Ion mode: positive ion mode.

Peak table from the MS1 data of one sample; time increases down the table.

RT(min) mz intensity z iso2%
1.85 167.012 1.1e4 - -
1.85 272.933 5.0e3 - -
1.85 262.163 2.8e3 - -
1.85 241.999 2.8e3 - -
1.85 218.977 2.7e3 - -
1.85 282.907 2.8e3 - -
1.87 630.086 5.9e3 1 -
1.87 653.112 4.2e3 - -
1.87 250.080 2.5e3 - -
1.87 346.034 8.0e3 2 -
1.87 327.060 6.7e3 2 -
1.87 355.036 6.5e3 2 -
1.87 630.080 5.7e3 1 -
1.87 542.067 5.6e3 1 -
1.87 112.050 4.8e3 - -
1.87 668.032 2.6e3 - -
1.88 268.107 3.7e3 - -
1.88 152.056 7.7e3 - -
1.88 292.202 6.5e3 1 -
1.88 669.107 3.7e3 1 -
1.88 124.086 2.9e3 - -
1.88 252.110 2.9e3 - -
1.89 153.040 7.8e3 - -
1.89 354.031 3.7e3 2 -
1.89 715.717 3.7e3 - -
1.89 307.065 3.4e3 - -
1.89 314.961 2.9e3 - -
1.89 314.185 2.4e3 - -
1.89 658.740 1.7e4 - -
1.89 713.880 1.4e4 1 -
1.89 674.713 8.0e3 1 -
1.89 367.892 7.4e3 - -
1.89 682.751 5.7e3 1 13
1.89 398.359 5.7e3 - -
1.89 365.389 5.4e3 - -
1.89 348.396 4.9e3 2 -
1.89 479.580 4.7e3 2 -
1.89 716.736 3.9e3 1 -
1.89 356.886 3.7e3 - -
1.89 347.883 3.4e3 - -
